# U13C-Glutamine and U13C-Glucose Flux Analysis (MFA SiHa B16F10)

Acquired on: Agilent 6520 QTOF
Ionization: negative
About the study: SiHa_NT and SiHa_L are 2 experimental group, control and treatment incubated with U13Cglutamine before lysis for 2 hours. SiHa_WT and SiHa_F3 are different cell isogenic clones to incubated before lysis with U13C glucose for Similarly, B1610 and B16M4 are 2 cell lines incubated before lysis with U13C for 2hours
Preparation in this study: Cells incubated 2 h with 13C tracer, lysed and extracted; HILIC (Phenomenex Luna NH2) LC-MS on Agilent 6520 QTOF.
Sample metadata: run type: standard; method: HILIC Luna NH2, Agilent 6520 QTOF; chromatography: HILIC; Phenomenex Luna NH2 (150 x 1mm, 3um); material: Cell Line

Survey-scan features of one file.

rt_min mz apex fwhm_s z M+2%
0.17 457.228 3.3e3 4 - -
0.45 330.997 3.8e3 30 - -
0.65 866.010 2.6e3 109 - -
0.70 545.223 3.3e3 9 - -
0.70 266.150 2.7e3 10 - -
0.72 193.056 3.7e3 10 - -
0.84 471.300 9.0e3 14 - -
0.94 472.299 2.9e3 72 - -
1.10 497.314 6.5e3 71 - -
1.59 429.200 2.8e3 17 - -
1.62 379.253 2.8e3 21 1 -
1.64 234.923 3.4e3 99 - -
1.69 457.231 5.4e3 96 1 -
1.77 266.153 3.0e3 10 - -
1.85 321.869 1.0e4 24 - -
1.85 271.086 6.1e3 77 1 -
1.85 381.836 3.9e3 23 - -
1.85 239.915 3.2e3 13 - -
1.85 176.046 3.1e3 23 - -
1.85 334.938 2.6e3 5 - -
1.87 363.824 5.7e3 22 - -
1.87 285.048 3.2e3 20 - -
1.89 154.948 1.2e4 32 - -
1.89 257.071 9.4e3 13 1 7
1.90 253.021 1.1e4 21 - -
1.90 441.804 3.2e3 23 - -
1.90 268.086 2.9e3 29 - -
1.90 501.772 2.9e3 9 1 34
1.90 434.971 2.6e3 15 - -
1.92 232.925 1.0e5 23 - -
1.92 450.933 1.7e4 18 - -
1.92 233.925 1.7e4 25 - -
1.92 345.015 1.5e4 18 1 18
1.92 256.963 7.4e3 11 - -
1.92 314.986 5.3e3 19 - -
1.94 330.999 1.9e4 20 1 14
1.94 396.867 1.7e4 15 1 23
1.94 422.992 7.0e3 15 1 20
1.94 482.960 4.4e3 17 1 23
1.94 258.928 3.0e3 9 - -
1.95 390.966 3.5e4 19 1 19
1.95 274.882 3.4e4 17 1 18
1.95 404.982 1.1e4 18 1 21
1.95 196.904 6.6e3 11 1 -
1.95 335.906 5.4e3 15 - -
1.95 748.683 5.3e3 17 1 54
1.95 456.836 4.7e3 15 - -
1.95 452.933 4.1e3 16 - -
1.95 494.800 3.2e3 19 1 -
1.95 296.889 2.8e3 22 - -
1.95 528.912 2.7e3 11 1 38
1.97 310.903 9.8e4 22 1 17
1.97 312.988 3.4e4 21 1 -
1.97 336.900 2.0e4 16 1 18
1.97 432.835 1.9e4 15 1 13
1.97 234.923 1.3e4 24 1 -
1.97 474.845 1.3e4 14 1 -
1.97 534.812 9.7e3 9 1 33
1.97 508.814 8.6e3 17 1 39
1.97 256.961 7.4e3 16 - -
1.97 670.704 6.3e3 18 - -
1.97 136.937 5.1e3 28 - -
1.97 433.831 4.9e3 12 - -
1.97 415.826 4.5e3 20 - -
1.97 688.715 4.2e3 16 - -
1.97 395.874 4.2e3 10 - -
1.97 334.939 4.1e3 20 - -
1.97 594.780 3.9e3 15 - -
1.97 394.907 3.9e3 27 - -
1.97 510.898 3.5e3 20 - -
1.97 808.650 3.1e3 16 - -
1.97 373.954 2.9e3 10 - -
1.97 258.923 2.8e3 11 - -
1.97 286.911 2.8e3 23 - -
1.99 292.893 2.5e5 23 1 17
1.99 370.870 1.6e5 20 1 21
1.99 352.860 1.2e5 21 1 22
1.99 412.826 6.7e4 20 1 27
1.99 430.837 6.6e4 20 - -
1.99 490.804 6.1e4 18 1 32
1.99 550.771 3.6e4 18 1 40
1.99 628.748 1.9e4 17 1 45
1.99 214.915 7.4e3 18 - -
1.99 451.935 5.3e3 22 - -
1.99 313.903 3.2e3 22 - -
1.99 173.958 3.1e3 36 - -
1.99 356.856 2.6e3 15 - -
2.00 416.828 2.5e3 22 - -
2.02 431.835 2.1e4 20 - -
2.02 316.928 6.5e3 26 - -
2.02 334.848 3.2e3 20 - -
2.04 672.710 2.6e3 10 - -
2.05 196.903 6.3e3 10 - -
2.14 246.940 7.1e3 26 1 -
2.14 504.818 4.6e3 27 - -
2.14 433.832 3.1e3 8 - -
2.15 306.907 8.6e3 24 - -
2.15 366.874 5.0e3 24 1 28
2.15 324.917 3.8e3 25 1 -
2.20 384.884 5.0e3 22 - -
